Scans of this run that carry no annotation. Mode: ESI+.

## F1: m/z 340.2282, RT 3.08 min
	102.0675 / 9
	124.0807 / 10
	133.0866 / 96
	155.1000 / 37
	163.0748 / 43
	168.1077 / 7
	177.1129 / 100
	178.1126 / 12
	195.1174 / 6
	199.1241 / 51
	221.1389 / 49
	243.1518 / 33
	265.1629 / 28
	279.1624 / 8
	283.1728 / 12
	296.1822 / 10
	303.1520 / 7
	318.1996 / 9
	323.1062 / 6
	337.1081 / 8
	338.1057 / 19
	338.1985 / 8

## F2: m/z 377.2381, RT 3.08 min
	93.0730 / 6
	97.1014 / 18
	98.1070 / 7
	105.0695 / 11
	107.0856 / 7
	125.0971 / 13
	133.0902 / 10
	137.0622 / 6
	143.1000 / 7
	150.0752 / 7
	165.0521 / 6
	171.1020 / 94
	172.1043 / 11
	173.0757 / 8
	181.0542 / 7
	189.0401 / 7
	189.1124 / 100
	190.1154 / 16
	228.1852 / 8
	248.1389 / 45
	292.1013 / 7
	375.1949 / 14

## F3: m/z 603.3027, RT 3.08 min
	153.0220 / 3
	181.0542 / 3
	209.0479 / 23
	210.0515 / 4
	220.0688 / 3
	225.0525 / 5
	227.0583 / 38
	228.0620 / 4
	245.0705 / 35
	246.0722 / 8
	255.0679 / 3
	263.0793 / 19
	377.1531 / 3
	414.2701 / 3
	415.1632 / 100
	416.1712 / 26
	417.1650 / 6
	433.1745 / 8
	434.1907 / 4
	501.2626 / 3
	519.1216 / 3
	601.0693 / 4

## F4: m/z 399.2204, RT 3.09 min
	123.0418 / 7
	129.0524 / 5
	135.0839 / 5
	155.0726 / 5
	185.1148 / 6
	194.0701 / 4
	211.0936 / 100
	212.0963 / 9
	213.0792 / 4
	217.0971 / 5
	235.1298 / 5
	242.0763 / 4
	254.0909 / 5
	261.0884 / 4
	261.9983 / 5
	316.1908 / 5
	356.2333 / 5
	373.1832 / 4
	377.6652 / 5
	383.1591 / 12
	391.1872 / 6
	397.2108 / 4

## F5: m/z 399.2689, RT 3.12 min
	133.0851 / 21
	177.1127 / 5
	185.1119 / 5
	239.0898 / 5
	263.1442 / 5
	274.1385 / 9
	283.1463 / 5
	304.1388 / 5
	307.1710 / 5
	318.1602 / 6
	318.6641 / 5
	349.1822 / 5
	382.2190 / 48
	382.7202 / 20
	383.2129 / 5
	390.7300 / 60
	391.2336 / 19
	391.7318 / 12
	393.2115 / 100
	393.7096 / 33
	394.2079 / 5
	397.2100 / 6

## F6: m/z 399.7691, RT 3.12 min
	133.0863 / 23
	167.0707 / 6
	185.1150 / 8
	230.1080 / 7
	239.0884 / 12
	263.1491 / 14
	277.1028 / 8
	285.1664 / 8
	340.1897 / 6
	349.1790 / 8
	375.1913 / 8
	382.2208 / 56
	382.7188 / 17
	383.2293 / 7
	390.7310 / 54
	391.1947 / 8
	391.2350 / 34
	391.7320 / 12
	393.2113 / 100
	393.7108 / 49
	394.2109 / 15
	398.2469 / 6

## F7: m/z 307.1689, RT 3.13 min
	95.0724 / 47
	107.0718 / 55
	115.9572 / 47
	152.9848 / 39
	188.0979 / 41
	217.1348 / 39
	218.1526 / 37
	219.0844 / 41
	245.0608 / 39
	247.0868 / 100
	262.0479 / 25
	265.1125 / 43
	265.1772 / 37
	281.9190 / 39
	305.1392 / 69

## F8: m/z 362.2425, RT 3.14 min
	102.0697 / 15
	124.0786 / 18
	131.0703 / 10
	133.0842 / 100
	134.0919 / 11
	146.0926 / 15
	155.0986 / 50
	163.0756 / 61
	165.0843 / 13
	177.1123 / 88
	199.1251 / 79
	208.1297 / 9
	221.1380 / 92
	243.1516 / 49
	262.1180 / 9
	265.1647 / 19
	287.1769 / 13
	318.1903 / 17
	327.2089 / 8
	340.2066 / 9
	343.1577 / 10
	353.2144 / 12

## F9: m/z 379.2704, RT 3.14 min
	133.0848 / 22
	155.0970 / 7
	175.0952 / 7
	177.1123 / 17
	188.1024 / 8
	210.1186 / 7
	221.1368 / 7
	232.1315 / 11
	240.1105 / 9
	243.1524 / 8
	254.1405 / 13
	265.1608 / 9
	318.1953 / 12
	362.2206 / 98
	362.7218 / 26
	370.7355 / 37
	371.2356 / 20
	371.7367 / 9
	373.2142 / 100
	373.7143 / 31
	374.2169 / 7
	376.7532 / 7

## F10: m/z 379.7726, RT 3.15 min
	133.0861 / 34
	177.1125 / 24
	183.0779 / 6
	188.1020 / 10
	210.1149 / 17
	221.1400 / 10
	232.1293 / 10
	243.1468 / 10
	254.1404 / 7
	265.1630 / 13
	331.1789 / 8
	351.2006 / 8
	362.2209 / 82
	362.7228 / 36
	363.2260 / 13
	370.7360 / 69
	371.2337 / 41
	371.7378 / 19
	372.2306 / 7
	373.2134 / 100
	373.7116 / 69
	378.1924 / 6

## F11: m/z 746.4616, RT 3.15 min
	120.0780 / 56
	129.0545 / 59
	193.0905 / 73
	203.0934 / 65
	258.1344 / 68
	270.0003 / 62
	297.1651 / 62
	331.1114 / 59
	355.0628 / 68
	360.0327 / 73
	367.2169 / 59
	385.0724 / 68
	387.1585 / 59
	469.2211 / 59
	469.9362 / 76
	478.3042 / 76
	520.2039 / 59
	527.1694 / 68
	535.1514 / 71
	631.3639 / 65
	631.5287 / 71
	742.4615 / 100

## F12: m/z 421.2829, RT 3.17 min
	111.0431 / 5
	133.0853 / 9
	155.0723 / 5
	225.0752 / 4
	252.1292 / 6
	263.1485 / 6
	274.1385 / 5
	283.1745 / 4
	296.1531 / 7
	315.6785 / 4
	375.2018 / 5
	391.1955 / 5
	404.2337 / 39
	404.7354 / 19
	405.2361 / 7
	412.7467 / 62
	413.2461 / 36
	413.7478 / 9
	415.2231 / 100
	415.7266 / 21
	416.2311 / 7
	419.2229 / 5

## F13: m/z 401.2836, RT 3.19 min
	133.0854 / 24
	177.1113 / 9
	188.1034 / 9
	199.1219 / 7
	210.1185 / 8
	219.1237 / 6
	221.1379 / 8
	232.1274 / 16
	254.1418 / 7
	287.1834 / 5
	340.2097 / 5
	384.2362 / 31
	384.7354 / 21
	385.2353 / 8
	392.7484 / 66
	393.2096 / 11
	393.2524 / 32
	393.7503 / 8
	395.2259 / 100
	395.7272 / 26
	396.2263 / 11
	399.1967 / 5

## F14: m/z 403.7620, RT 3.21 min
	133.0865 / 16
	137.0574 / 8
	166.0932 / 9
	166.1188 / 8
	186.1209 / 8
	199.1294 / 11
	200.1097 / 8
	210.1168 / 10
	219.1199 / 10
	226.0577 / 8
	283.1738 / 8
	287.1463 / 9
	340.7056 / 9
	384.2360 / 29
	384.7396 / 18
	385.2404 / 11
	392.7473 / 38
	393.2513 / 30
	395.2276 / 100
	395.7270 / 31
	396.2212 / 9
	401.7570 / 17

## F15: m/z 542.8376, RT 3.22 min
	133.0847 / 13
	239.1494 / 9
	252.1422 / 10
	261.1286 / 11
	407.0097 / 9
	428.1135 / 9
	438.2263 / 9
	446.7495 / 11
	501.7831 / 8
	515.2913 / 8
	523.3061 / 19
	523.8129 / 11
	531.8203 / 51
	532.3230 / 15
	532.8148 / 15
	533.3273 / 14
	534.2965 / 100
	534.8006 / 24
	535.2963 / 18
	535.7982 / 9
	540.3288 / 13
	540.8254 / 18

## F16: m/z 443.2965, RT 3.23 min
	133.0850 / 26
	230.1143 / 7
	252.1254 / 7
	265.1626 / 7
	287.1477 / 5
	305.1578 / 5
	307.1749 / 6
	340.1765 / 11
	349.1783 / 5
	375.1918 / 5
	382.2201 / 8
	393.2101 / 11
	426.2452 / 23
	426.7486 / 14
	427.2467 / 9
	434.7596 / 92
	435.2605 / 41
	435.7631 / 12
	437.2363 / 100
	437.7356 / 47
	438.2411 / 7
	441.1942 / 6

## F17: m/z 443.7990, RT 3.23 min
	107.0905 / 5
	133.0843 / 5
	207.1798 / 5
	252.1234 / 7
	263.1377 / 6
	274.1425 / 7
	285.1626 / 5
	293.6879 / 5
	349.1782 / 6
	375.1938 / 5
	382.2379 / 5
	393.2072 / 7
	419.2442 / 6
	426.2453 / 17
	426.7481 / 12
	434.7606 / 58
	435.2614 / 23
	435.7534 / 6
	436.7587 / 6
	437.2385 / 100
	437.7392 / 29
	438.2437 / 13

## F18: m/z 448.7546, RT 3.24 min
	111.0415 / 19
	161.0612 / 18
	186.0885 / 19
	196.1055 / 25
	208.1052 / 22
	209.0613 / 18
	221.1466 / 17
	239.1422 / 19
	269.1421 / 19
	285.1635 / 19
	296.1595 / 17
	318.6702 / 21
	361.1885 / 19
	411.0873 / 21
	430.1071 / 19
	437.2385 / 99
	437.7385 / 100
	438.2431 / 47
	445.7476 / 47
	446.2516 / 69
	446.7556 / 42
	447.2478 / 32

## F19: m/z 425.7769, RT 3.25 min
	133.0881 / 20
	177.1116 / 13
	188.1016 / 9
	199.1247 / 10
	232.1271 / 13
	254.1431 / 9
	265.1664 / 8
	307.1771 / 8
	384.2383 / 8
	406.2489 / 28
	406.7531 / 17
	407.2476 / 13
	414.7595 / 32
	415.2210 / 15
	415.2636 / 29
	415.7165 / 7
	415.7629 / 12
	417.2376 / 100
	417.7426 / 27
	418.2426 / 11
	423.2726 / 8
	423.7720 / 11

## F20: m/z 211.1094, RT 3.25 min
	105.0338 / 56
	111.0771 / 3
	133.1016 / 3
	135.1139 / 3
	149.0595 / 100
	150.0623 / 16
	177.0555 / 3
	179.0904 / 3
	182.1176 / 3
	193.1377 / 3

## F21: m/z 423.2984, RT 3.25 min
	133.0843 / 22
	149.0614 / 13
	150.0629 / 7
	177.1121 / 12
	211.0940 / 11
	217.1057 / 8
	221.1418 / 9
	235.0728 / 6
	265.1640 / 7
	320.6855 / 8
	373.2116 / 6
	406.2483 / 32
	406.7487 / 16
	407.2503 / 10
	412.7496 / 9
	414.7617 / 100
	415.2201 / 6
	415.2661 / 34
	415.7680 / 14
	417.2391 / 67
	417.7430 / 29
	418.2449 / 8

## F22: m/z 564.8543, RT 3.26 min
	111.0429 / 18
	113.0576 / 11
	133.0830 / 24
	175.0928 / 16
	177.1141 / 11
	181.0509 / 20
	323.7225 / 11
	343.1016 / 19
	456.5307 / 12
	481.2595 / 11
	533.5847 / 13
	545.3115 / 20
	545.8160 / 17
	546.3224 / 32
	553.8336 / 80
	554.3376 / 34
	554.8406 / 15
	556.3073 / 100
	556.8082 / 55
	557.3123 / 17
	562.3448 / 42
	562.8510 / 33

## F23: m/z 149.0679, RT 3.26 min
	105.0329 / 100
	106.0357 / 17
	109.0643 / 8
	131.0862 / 7
	145.0829 / 8

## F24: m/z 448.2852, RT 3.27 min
	111.0422 / 22
	129.0537 / 25
	133.0847 / 58
	155.1021 / 20
	175.0953 / 23
	177.1133 / 62
	219.1216 / 53
	221.1376 / 32
	233.0782 / 84
	235.0832 / 35
	241.1349 / 39
	263.1490 / 40
	285.1621 / 100
	307.1732 / 59
	307.6760 / 20
	329.1924 / 23
	330.1968 / 24
	351.2020 / 38
	371.2287 / 25
	373.2131 / 31
	395.2276 / 23
	437.7352 / 23

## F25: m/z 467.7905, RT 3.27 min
	133.0862 / 11
	177.1114 / 7
	221.1411 / 7
	274.1389 / 9
	340.1776 / 8
	349.1862 / 6
	363.1215 / 6
	388.1156 / 7
	393.2065 / 8
	448.2594 / 10
	448.7577 / 20
	456.7719 / 52
	457.2757 / 32
	457.7812 / 11
	458.2727 / 7
	459.2482 / 100
	459.7526 / 35
	460.2568 / 8
	460.7511 / 11
	463.2419 / 7
	465.2850 / 34
	465.7851 / 22

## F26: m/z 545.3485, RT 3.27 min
	95.0473 / 9
	127.0791 / 8
	181.0496 / 47
	182.0535 / 9
	195.1194 / 12
	199.1013 / 9
	233.0767 / 16
	236.0510 / 9
	253.0237 / 9
	272.1641 / 9
	335.1954 / 12
	337.1025 / 100
	338.1061 / 22
	343.0963 / 13
	344.1003 / 11
	371.2333 / 10
	418.1227 / 9
	514.3303 / 11
	527.1725 / 9
	534.3039 / 12
	534.8067 / 9
	542.9942 / 9

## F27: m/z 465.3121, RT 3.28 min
	99.0383 / 8
	127.0388 / 19
	133.0857 / 15
	134.0873 / 13
	155.0748 / 17
	218.1057 / 9
	283.0885 / 10
	285.0625 / 9
	312.0465 / 8
	360.1536 / 10
	360.2101 / 10
	393.2119 / 15
	448.2537 / 15
	448.7614 / 12
	456.7703 / 100
	457.2715 / 25
	457.7780 / 18
	459.2488 / 54
	459.4236 / 9
	459.7490 / 32
	460.2496 / 9
	462.8348 / 9

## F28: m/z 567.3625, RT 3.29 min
	89.0660 / 31
	127.0746 / 43
	131.0695 / 27
	133.0853 / 57
	195.1221 / 36
	239.1480 / 55
	256.8775 / 27
	265.1571 / 30
	294.1568 / 29
	295.0953 / 27
	305.1592 / 30
	331.1711 / 34
	382.2092 / 30
	394.2140 / 49
	437.2374 / 29
	545.3167 / 49
	545.8239 / 58
	556.3087 / 100
	556.8049 / 44
	564.8168 / 87
	565.3231 / 82
	565.8184 / 45

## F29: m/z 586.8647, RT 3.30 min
	133.0863 / 17
	256.1737 / 16
	261.1290 / 17
	287.1463 / 14
	305.1555 / 18
	331.1748 / 12
	393.2038 / 16
	435.2138 / 12
	437.2349 / 23
	482.2649 / 14
	547.3065 / 12
	567.3267 / 15
	567.8282 / 14
	575.8435 / 60
	576.3461 / 63
	576.8370 / 15
	578.3214 / 100
	578.8213 / 56
	579.3251 / 16
	584.3572 / 88
	584.8580 / 44
	585.3575 / 37

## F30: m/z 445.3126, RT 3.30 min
	133.0863 / 14
	155.0946 / 8
	177.1111 / 18
	188.0992 / 12
	233.0821 / 12
	240.1125 / 9
	243.1301 / 8
	254.1426 / 16
	265.1701 / 12
	298.1562 / 8
	328.8434 / 8
	340.2134 / 8
	428.2644 / 29
	428.7577 / 11
	436.7742 / 100
	437.2315 / 13
	437.2764 / 34
	437.7793 / 20
	439.2523 / 62
	439.7564 / 20
	440.2534 / 12
	443.1650 / 10

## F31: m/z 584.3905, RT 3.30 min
	89.0603 / 11
	133.0847 / 25
	135.0929 / 12
	173.0847 / 11
	177.1122 / 17
	181.0470 / 11
	217.0997 / 12
	237.0845 / 11
	267.1624 / 14
	305.1555 / 22
	393.2088 / 19
	399.1859 / 11
	437.2363 / 27
	575.8430 / 100
	576.3463 / 51
	576.8446 / 24
	577.3514 / 16
	578.3209 / 90
	578.8210 / 22
	579.3216 / 19
	581.0245 / 12
	582.3305 / 12

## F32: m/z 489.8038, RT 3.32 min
	111.0439 / 15
	133.0856 / 21
	177.1121 / 11
	221.1398 / 8
	252.1281 / 12
	296.1549 / 11
	315.6884 / 8
	337.6967 / 12
	340.1794 / 8
	437.2305 / 11
	470.2736 / 16
	478.7880 / 78
	479.2463 / 13
	479.2856 / 41
	479.7927 / 15
	481.2603 / 100
	481.7651 / 63
	482.2671 / 11
	482.7604 / 11
	487.2986 / 71
	487.7990 / 43
	488.3012 / 18

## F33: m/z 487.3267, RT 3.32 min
	133.0860 / 32
	164.0739 / 15
	166.0880 / 20
	227.1349 / 13
	239.1677 / 13
	297.0349 / 15
	323.1395 / 14
	375.1893 / 21
	383.0580 / 14
	435.2218 / 21
	437.2340 / 14
	459.2531 / 15
	470.2698 / 36
	470.7679 / 13
	478.7864 / 100
	479.2394 / 15
	479.2879 / 78
	479.7888 / 46
	481.2634 / 96
	481.3310 / 14
	481.7708 / 62
	484.1179 / 14

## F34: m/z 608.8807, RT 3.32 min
	113.0596 / 15
	133.0865 / 30
	177.1119 / 13
	239.1474 / 12
	261.1330 / 19
	349.1815 / 20
	365.1359 / 13
	393.2118 / 16
	459.2259 / 12
	481.2588 / 28
	569.3107 / 11
	589.8569 / 11
	597.8536 / 68
	598.3539 / 40
	598.8582 / 22
	599.3605 / 13
	600.3311 / 100
	600.8306 / 24
	601.3372 / 20
	601.8363 / 12
	606.3721 / 48
	606.8699 / 73

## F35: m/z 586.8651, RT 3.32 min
	133.0842 / 100
	134.0889 / 49
	155.0692 / 50
	177.1108 / 73
	193.0933 / 30
	239.1530 / 47
	349.1815 / 36
	365.1397 / 31
	371.2359 / 35
	506.2506 / 30
	523.3056 / 39
	545.3193 / 39
	567.3214 / 42
	575.8392 / 89
	576.3445 / 44
	578.3231 / 51
	578.8175 / 62
	580.3417 / 37
	584.1918 / 35
	584.3572 / 70
	584.8557 / 40
	585.3511 / 59

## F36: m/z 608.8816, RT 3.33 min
	111.0443 / 13
	133.0863 / 23
	155.0709 / 14
	199.1030 / 12
	243.1229 / 12
	261.1286 / 13
	349.1804 / 27
	393.2095 / 23
	437.2354 / 17
	481.2637 / 14
	589.3414 / 20
	589.8446 / 21
	597.8533 / 72
	598.3584 / 65
	598.8566 / 18
	600.3353 / 84
	600.8362 / 48
	601.3327 / 25
	601.8377 / 17
	606.3662 / 100
	606.8740 / 82
	607.3750 / 29

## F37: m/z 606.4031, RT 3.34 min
	111.0469 / 29
	133.0864 / 55
	143.0664 / 15
	177.1122 / 22
	261.1293 / 23
	305.1572 / 23
	346.1029 / 14
	350.2021 / 19
	393.2071 / 28
	394.2125 / 14
	437.2326 / 34
	481.2605 / 27
	583.4282 / 16
	589.3403 / 39
	589.8568 / 21
	597.8546 / 100
	598.3590 / 56
	598.8643 / 17
	600.3380 / 100
	600.8341 / 70
	601.3402 / 19
	602.3315 / 19

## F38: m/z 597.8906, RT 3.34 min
	99.0484 / 35
	125.0611 / 39
	133.0856 / 63
	151.0402 / 100
	152.0421 / 49
	177.1104 / 93
	199.0957 / 38
	217.1086 / 34
	243.1320 / 34
	247.1350 / 32
	265.1433 / 52
	283.1550 / 73
	305.1613 / 44
	313.0918 / 71
	337.1150 / 45
	437.2294 / 34
	481.2564 / 48
	536.5230 / 33
	547.3020 / 40
	589.3398 / 71
	589.8407 / 44
	590.8645 / 48

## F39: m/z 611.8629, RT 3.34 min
	133.0837 / 19
	195.1281 / 6
	217.1042 / 7
	267.1514 / 6
	283.1547 / 7
	349.1783 / 8
	351.6956 / 6
	375.2010 / 8
	393.2162 / 16
	437.2451 / 9
	448.0866 / 6
	481.2602 / 12
	578.3185 / 7
	600.3317 / 44
	600.8400 / 32
	601.3329 / 20
	601.8389 / 11
	608.3140 / 22
	608.8455 / 100
	609.3469 / 71
	609.8512 / 37
	610.3436 / 14

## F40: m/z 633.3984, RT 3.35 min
	111.0440 / 10
	133.0843 / 10
	177.1153 / 8
	239.1456 / 7
	261.1314 / 12
	305.1580 / 10
	311.0954 / 6
	349.1806 / 11
	371.1728 / 6
	393.2053 / 7
	437.2410 / 15
	477.2413 / 7
	481.2624 / 6
	549.2851 / 6
	600.3506 / 8
	622.3487 / 20
	622.8512 / 15
	623.3514 / 16
	630.3278 / 12
	630.8584 / 100
	631.3585 / 69
	631.8624 / 33

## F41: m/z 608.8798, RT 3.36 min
	111.0440 / 45
	133.0854 / 100
	195.1265 / 26
	199.0938 / 25
	217.1003 / 24
	287.1482 / 23
	305.1548 / 31
	327.2014 / 18
	349.1791 / 32
	437.2388 / 34
	459.2846 / 22
	558.3361 / 21
	597.8542 / 33
	598.3608 / 47
	600.3358 / 56
	600.8334 / 28
	601.3380 / 41
	601.8510 / 21
	605.3556 / 19
	606.3658 / 98
	606.8697 / 71
	607.3768 / 34

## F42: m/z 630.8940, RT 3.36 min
	111.0442 / 14
	133.0857 / 26
	155.0691 / 10
	177.1122 / 14
	265.1320 / 17
	349.1833 / 21
	375.1969 / 12
	393.2115 / 21
	437.2365 / 12
	438.2358 / 20
	481.2631 / 17
	611.3491 / 21
	619.8687 / 47
	620.3689 / 50
	620.8729 / 19
	621.3747 / 17
	622.3489 / 50
	622.8518 / 26
	623.3522 / 21
	628.3851 / 100
	628.8824 / 68
	629.3868 / 44

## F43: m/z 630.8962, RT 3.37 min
	89.0585 / 9
	131.0702 / 9
	133.0851 / 22
	177.1137 / 11
	261.1311 / 9
	287.1461 / 11
	349.1808 / 8
	393.2156 / 10
	437.2349 / 13
	481.2644 / 17
	525.2855 / 8
	529.2592 / 8
	611.3523 / 8
	619.8690 / 39
	620.3718 / 36
	620.8693 / 13
	622.3490 / 45
	622.8502 / 36
	623.3500 / 11
	628.3819 / 100
	628.8865 / 57
	629.3906 / 36

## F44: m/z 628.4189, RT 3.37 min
	95.0492 / 17
	133.0860 / 40
	156.0767 / 17
	261.1297 / 51
	283.1745 / 23
	305.1586 / 38
	349.1833 / 28
	351.1775 / 17
	393.2132 / 63
	419.2198 / 17
	437.2372 / 62
	481.2560 / 27
	521.2475 / 18
	525.2925 / 26
	611.3560 / 29
	611.8578 / 42
	619.8698 / 100
	620.3728 / 90
	620.8798 / 41
	622.3530 / 84
	622.8533 / 51
	623.3531 / 22

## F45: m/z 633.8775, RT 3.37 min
	133.0851 / 17
	177.1110 / 8
	217.1049 / 12
	261.1256 / 7
	288.1489 / 8
	305.1550 / 11
	349.1807 / 10
	375.2096 / 8
	393.2130 / 14
	437.2373 / 11
	481.2627 / 16
	483.2685 / 7
	525.3003 / 9
	622.3496 / 43
	622.8480 / 35
	623.3444 / 17
	623.8555 / 8
	630.3286 / 18
	630.8600 / 100
	631.3607 / 78
	631.8649 / 54
	632.3564 / 23

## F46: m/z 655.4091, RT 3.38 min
	107.0554 / 10
	125.0611 / 8
	133.0863 / 14
	137.0597 / 10
	151.0337 / 9
	205.0446 / 8
	217.1086 / 13
	221.1383 / 9
	287.1475 / 12
	305.1541 / 10
	331.1806 / 12
	338.1099 / 10
	393.2079 / 14
	478.2305 / 10
	517.1794 / 9
	644.3648 / 19
	644.8605 / 18
	645.3699 / 11
	652.3458 / 9
	652.8732 / 100
	653.3744 / 52
	653.8724 / 25

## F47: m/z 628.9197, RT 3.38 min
	133.0874 / 61
	149.0926 / 21
	207.1338 / 25
	217.1072 / 26
	261.1348 / 28
	305.1551 / 21
	365.1338 / 39
	393.2088 / 22
	437.2344 / 60
	459.2873 / 31
	481.2642 / 34
	482.2723 / 24
	554.5491 / 22
	611.3572 / 28
	619.8676 / 100
	620.3778 / 81
	620.8759 / 50
	621.3827 / 27
	622.3450 / 89
	622.8518 / 88
	623.3488 / 44
	627.2005 / 25

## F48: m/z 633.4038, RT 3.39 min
	133.0850 / 17
	177.1124 / 12
	217.1056 / 6
	221.1373 / 7
	239.1449 / 6
	305.1544 / 8
	328.2056 / 6
	349.1874 / 7
	367.2094 / 7
	437.2363 / 6
	475.0835 / 6
	481.2606 / 10
	515.1422 / 6
	525.2764 / 6
	580.8458 / 6
	622.3425 / 33
	622.8503 / 15
	623.3529 / 9
	630.3293 / 13
	630.8616 / 100
	631.3611 / 55
	631.8616 / 44

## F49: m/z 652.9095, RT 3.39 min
	133.0862 / 35
	155.0686 / 12
	175.0979 / 12
	177.1092 / 11
	217.1051 / 12
	239.1472 / 16
	305.1598 / 14
	337.1038 / 25
	349.1880 / 19
	437.2329 / 19
	481.2629 / 25
	521.2477 / 11
	525.2891 / 12
	641.8834 / 51
	642.3826 / 23
	642.8857 / 30
	644.3575 / 47
	644.8644 / 41
	645.3575 / 13
	650.3972 / 100
	650.9011 / 94
	651.4006 / 11

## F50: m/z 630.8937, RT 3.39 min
	91.0470 / 15
	133.0841 / 100
	135.1064 / 16
	137.0596 / 20
	155.0695 / 20
	177.1127 / 14
	211.0790 / 16
	337.0992 / 16
	437.2288 / 20
	525.2800 / 16
	549.2758 / 17
	589.3347 / 17
	602.3412 / 18
	619.8651 / 17
	620.3682 / 27
	620.8701 / 17
	622.3497 / 32
	623.3554 / 38
	628.3253 / 20
	628.3875 / 51
	628.8785 / 51
	629.3869 / 25

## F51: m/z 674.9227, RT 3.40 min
	125.0655 / 21
	133.0866 / 27
	134.0942 / 22
	151.0777 / 33
	163.0758 / 36
	177.1140 / 36
	257.0846 / 23
	305.1588 / 31
	327.2020 / 31
	365.1428 / 35
	375.2022 / 24
	428.8994 / 23
	437.2363 / 49
	467.2422 / 23
	611.0186 / 22
	663.8943 / 64
	664.3920 / 45
	666.3690 / 42
	666.8789 / 27
	672.4124 / 100
	672.9135 / 94
	673.4138 / 67

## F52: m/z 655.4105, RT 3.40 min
	133.0843 / 9
	177.1100 / 4
	261.1301 / 7
	283.1782 / 4
	287.1487 / 4
	305.1577 / 6
	349.1833 / 5
	393.2068 / 4
	394.2055 / 4
	437.2347 / 6
	481.2609 / 4
	525.2835 / 5
	526.2872 / 4
	569.3245 / 4
	644.3602 / 34
	644.8641 / 10
	645.3660 / 5
	652.3431 / 11
	652.8743 / 100
	653.2160 / 7
	653.3742 / 53
	653.8764 / 46

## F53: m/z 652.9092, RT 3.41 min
	133.0864 / 27
	177.1122 / 12
	287.1467 / 9
	305.1557 / 12
	331.1709 / 9
	337.1039 / 14
	337.1425 / 15
	349.1831 / 9
	393.2111 / 20
	437.2351 / 16
	438.2359 / 9
	481.2647 / 27
	611.8495 / 9
	633.3655 / 9
	641.8850 / 43
	642.3842 / 31
	644.3595 / 37
	644.8666 / 25
	645.3662 / 13
	650.3967 / 100
	650.8974 / 76
	651.4042 / 36

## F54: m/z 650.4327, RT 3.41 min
	113.0597 / 21
	131.0702 / 18
	133.0861 / 46
	217.1044 / 15
	261.1281 / 18
	263.1319 / 15
	283.1767 / 26
	287.1432 / 15
	305.1544 / 21
	337.1014 / 53
	338.1028 / 17
	349.1817 / 39
	393.2101 / 17
	437.2343 / 32
	481.2599 / 31
	525.2881 / 40
	569.3117 / 16
	641.8850 / 100
	642.3837 / 58
	642.8875 / 22
	644.3621 / 69
	644.8596 / 41

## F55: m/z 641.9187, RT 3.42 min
	133.0853 / 100
	134.0896 / 41
	157.0892 / 39
	177.1183 / 92
	193.0878 / 44
	205.1243 / 39
	239.1525 / 42
	251.1140 / 39
	261.1314 / 42
	305.1553 / 75
	334.1719 / 41
	442.0468 / 41
	448.7729 / 44
	481.2580 / 63
	500.7902 / 41
	525.2838 / 44
	626.8511 / 44
	633.3683 / 85
	633.7743 / 42
	634.3732 / 66
	639.3124 / 41
	639.9506 / 49

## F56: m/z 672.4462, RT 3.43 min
	113.0597 / 19
	129.0523 / 14
	133.0865 / 66
	134.0870 / 17
	177.1108 / 17
	305.1541 / 22
	349.1814 / 22
	375.2013 / 22
	393.2125 / 27
	437.2330 / 15
	439.2412 / 14
	481.2652 / 33
	652.3540 / 19
	655.8873 / 22
	663.8947 / 100
	664.3981 / 47
	664.9065 / 28
	665.3959 / 15
	666.3738 / 68
	666.8762 / 44
	667.3730 / 21
	667.8830 / 15

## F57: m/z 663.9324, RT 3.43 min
	120.0781 / 28
	133.0859 / 100
	134.0943 / 25
	135.1023 / 25
	175.1037 / 27
	177.1112 / 45
	218.1058 / 25
	305.1613 / 70
	311.1202 / 26
	321.1414 / 26
	334.1685 / 30
	365.1347 / 29
	412.7415 / 27
	432.2868 / 28
	437.2258 / 28
	442.2227 / 27
	463.2528 / 43
	467.9864 / 26
	482.2683 / 25
	655.3806 / 80
	655.8802 / 47
	660.5540 / 28

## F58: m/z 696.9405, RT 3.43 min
	121.0999 / 16
	133.0845 / 40
	135.0746 / 15
	239.1495 / 33
	243.1189 / 23
	261.1235 / 25
	305.1638 / 16
	349.1847 / 24
	481.2561 / 42
	525.2987 / 21
	568.9637 / 15
	569.3119 / 19
	613.3380 / 17
	646.3846 / 16
	664.3201 / 15
	677.8893 / 19
	685.9139 / 67
	688.3843 / 26
	688.8884 / 35
	694.4236 / 100
	694.9255 / 84
	695.4301 / 40

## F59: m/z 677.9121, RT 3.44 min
	133.0879 / 11
	177.1129 / 8
	217.1030 / 6
	283.1846 / 6
	337.1006 / 9
	349.1864 / 9
	365.1348 / 17
	393.2117 / 7
	437.2387 / 9
	481.2642 / 7
	525.2840 / 7
	547.2698 / 10
	665.3915 / 5
	666.3779 / 20
	666.8792 / 15
	667.3787 / 15
	674.3626 / 20
	674.4294 / 6
	674.8878 / 99
	675.3851 / 100
	675.8951 / 47
	676.3895 / 20

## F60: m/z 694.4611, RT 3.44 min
	113.0625 / 34
	133.0855 / 70
	175.0928 / 34
	177.1138 / 70
	206.1137 / 36
	217.1185 / 34
	303.0860 / 34
	306.1605 / 36
	349.1962 / 40
	367.2078 / 52
	429.1180 / 43
	429.2374 / 42
	438.2473 / 39
	483.1957 / 40
	533.1209 / 51
	635.5677 / 34
	647.6995 / 43
	677.4204 / 46
	685.8998 / 67
	686.4070 / 84
	686.9201 / 90
	688.3853 / 100

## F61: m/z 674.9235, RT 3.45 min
	113.0597 / 8
	133.0870 / 16
	177.1116 / 8
	243.1210 / 10
	261.1307 / 7
	287.1491 / 7
	349.1819 / 10
	365.1328 / 7
	393.2169 / 6
	437.2423 / 9
	481.2653 / 9
	569.3181 / 9
	655.8817 / 6
	663.8969 / 25
	664.4014 / 22
	664.8984 / 10
	666.3735 / 19
	666.8785 / 17
	667.3782 / 6
	672.4080 / 100
	672.9083 / 65
	673.4136 / 40

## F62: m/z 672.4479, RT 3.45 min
	111.0436 / 54
	133.0850 / 85
	134.0915 / 51
	137.0574 / 45
	155.0725 / 43
	217.1007 / 62
	243.1249 / 40
	261.1335 / 40
	305.1574 / 57
	331.1708 / 38
	349.1894 / 35
	350.1854 / 36
	393.2116 / 54
	437.2365 / 53
	481.2641 / 84
	525.2911 / 41
	662.3883 / 43
	663.8997 / 100
	664.4006 / 100
	666.3799 / 76
	666.8777 / 49
	670.2886 / 41

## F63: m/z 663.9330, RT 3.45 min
	113.0608 / 39
	133.0851 / 100
	177.1122 / 84
	195.1270 / 44
	309.1875 / 63
	324.1413 / 42
	331.1673 / 67
	349.1985 / 40
	375.1974 / 49
	378.1055 / 49
	393.2125 / 40
	423.2325 / 40
	438.2458 / 67
	481.2678 / 54
	525.2809 / 56
	634.3812 / 51
	651.3123 / 46
	655.8857 / 75
	656.3965 / 68
	657.8831 / 42
	660.3242 / 46
	662.3866 / 46

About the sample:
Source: Homo sapiens
Acquired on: maXis
Study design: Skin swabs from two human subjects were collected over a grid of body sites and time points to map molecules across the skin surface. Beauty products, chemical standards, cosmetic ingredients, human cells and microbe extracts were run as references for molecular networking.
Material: skin swab
Study: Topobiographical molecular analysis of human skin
